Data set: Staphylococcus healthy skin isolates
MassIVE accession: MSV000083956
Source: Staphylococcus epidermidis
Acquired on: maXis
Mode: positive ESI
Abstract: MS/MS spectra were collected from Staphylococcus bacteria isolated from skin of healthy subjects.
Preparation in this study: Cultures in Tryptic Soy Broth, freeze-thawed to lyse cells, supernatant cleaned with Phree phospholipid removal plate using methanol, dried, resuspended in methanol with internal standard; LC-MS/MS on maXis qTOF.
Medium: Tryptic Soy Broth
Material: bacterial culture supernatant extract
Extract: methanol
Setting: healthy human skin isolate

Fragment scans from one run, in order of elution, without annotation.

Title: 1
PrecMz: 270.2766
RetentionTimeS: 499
peak_mz: [270.276, 270.226, 270.108]
rel: [999, 40, 108]

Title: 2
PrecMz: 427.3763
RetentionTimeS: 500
peak_mz: [427.379, 425.217, 404.332, 391.133, 373.332, 373.199, 363.327, 355.317, 307.151, 284.818, 283.288, 279.175, 269.169, 229.104, 180.141, 167.036, 140.153, 135.104]
rel: [999, 294, 158, 122, 172, 122, 185, 149, 208, 221, 154, 108, 244, 217, 298, 276, 244, 244]

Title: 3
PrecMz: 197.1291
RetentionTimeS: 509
peak_mz: [197.131, 169.120, 91.055, 80.949]
rel: [999, 43, 260, 402]

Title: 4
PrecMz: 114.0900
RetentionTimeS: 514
peak_mz: [114.293, 114.091, 114.047, 113.042]
rel: [53, 999, 179, 172]

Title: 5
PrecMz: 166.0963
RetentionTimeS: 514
peak_mz: [148.093, 125.056, 124.087, 120.079]
rel: [486, 495, 271, 999]

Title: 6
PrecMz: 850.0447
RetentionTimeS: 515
peak_mz: [850.051, 847.065, 810.023, 808.002, 807.884, 805.499, 675.974, 638.841, 604.590, 453.295, 371.087, 354.276, 327.008, 307.879, 261.169, 241.118, 196.087, 196.066]
rel: [283, 153, 133, 999, 140, 146, 124, 124, 166, 146, 163, 137, 172, 143, 150, 137, 156, 185]

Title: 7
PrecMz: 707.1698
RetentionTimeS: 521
peak_mz: [707.168, 447.124, 446.119, 431.083, 375.067, 373.105, 373.054, 372.114, 371.098, 369.154, 358.064, 342.027, 267.009, 257.101, 239.003, 226.056, 225.044, 223.062]
rel: [999, 63, 113, 51, 49, 117, 66, 46, 105, 58, 44, 87, 47, 59, 46, 43, 65, 199]

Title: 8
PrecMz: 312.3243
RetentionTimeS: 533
peak_mz: [312.321, 295.180, 295.143, 284.712, 270.277, 265.140, 194.204]
rel: [999, 95, 58, 37, 71, 50, 100]

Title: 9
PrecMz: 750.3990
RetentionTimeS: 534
peak_mz: [712.380, 711.376, 710.381, 710.285, 709.381, 709.185, 695.352, 694.348, 693.351, 623.257, 575.278, 487.180, 471.136, 335.084, 293.989, 269.077, 235.141, 117.066]
rel: [170, 624, 723, 133, 999, 86, 165, 163, 277, 107, 72, 134, 82, 87, 72, 73, 82, 72]

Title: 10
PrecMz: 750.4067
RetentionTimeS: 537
peak_mz: [712.390, 711.370, 710.963, 710.387, 710.318, 709.389, 709.319, 695.338, 694.333, 693.350, 653.289, 521.189, 489.148, 447.142, 371.115, 317.045, 217.195, 190.900]
rel: [87, 492, 64, 523, 128, 999, 190, 57, 57, 84, 59, 63, 93, 60, 65, 58, 64, 56]

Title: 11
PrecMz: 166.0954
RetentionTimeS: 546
peak_mz: [124.087, 124.003]
rel: [390, 999]

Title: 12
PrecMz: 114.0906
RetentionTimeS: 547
peak_mz: [114.089, 86.093, 76.374]
rel: [999, 125, 129]

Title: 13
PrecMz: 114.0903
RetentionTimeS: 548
peak_mz: [114.089, 114.053, 114.025]
rel: [999, 227, 39]

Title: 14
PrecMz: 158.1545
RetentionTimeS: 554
peak_mz: [158.152, 146.264]
rel: [999, 53]

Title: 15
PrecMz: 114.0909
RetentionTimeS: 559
peak_mz: [114.090, 96.084]
rel: [999, 124]

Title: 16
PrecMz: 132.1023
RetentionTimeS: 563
peak_mz: [132.100, 123.966, 121.965, 87.090, 86.096]
rel: [999, 147, 240, 188, 369]

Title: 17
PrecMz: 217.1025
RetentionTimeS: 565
peak_mz: [217.106, 200.096, 153.938, 151.088]
rel: [999, 231, 55, 214]

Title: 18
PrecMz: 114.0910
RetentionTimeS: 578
peak_mz: [114.092, 114.015]
rel: [999, 102]

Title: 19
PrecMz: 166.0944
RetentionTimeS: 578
peak_mz: [166.097, 137.109, 124.078, 120.071, 84.045]
rel: [999, 223, 126, 107, 38]

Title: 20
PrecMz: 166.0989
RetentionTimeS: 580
peak_mz: [124.089, 120.081]
rel: [999, 675]

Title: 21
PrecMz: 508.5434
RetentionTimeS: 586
peak_mz: [506.222, 436.319, 409.216, 299.310, 284.303, 284.269, 283.278, 282.275, 281.293, 271.264, 265.207, 256.264, 254.233, 215.129, 215.025, 183.198, 97.067, 83.083]
rel: [387, 317, 303, 366, 507, 380, 373, 894, 605, 352, 556, 570, 999, 331, 387, 408, 493, 331]

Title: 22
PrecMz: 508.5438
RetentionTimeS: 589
peak_mz: [508.544, 493.414, 484.881, 399.323, 324.167, 301.180, 284.294, 265.188, 257.232, 256.249, 255.234, 255.079, 253.263, 239.120, 198.139, 183.216, 147.115, 138.090]
rel: [999, 34, 24, 25, 32, 34, 66, 24, 27, 43, 24, 28, 32, 24, 32, 28, 27, 24]

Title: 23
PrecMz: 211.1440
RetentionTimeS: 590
peak_mz: [211.141, 195.120]
rel: [999, 196]

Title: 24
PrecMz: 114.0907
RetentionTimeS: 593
peak_mz: [114.093, 114.053, 114.031]
rel: [999, 50, 123]

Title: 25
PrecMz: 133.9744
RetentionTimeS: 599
peak_mz: [131.971, 123.963, 115.088, 112.950, 105.941, 102.968, 92.943, 92.907, 84.963]
rel: [254, 999, 349, 237, 134, 379, 47, 293, 530]
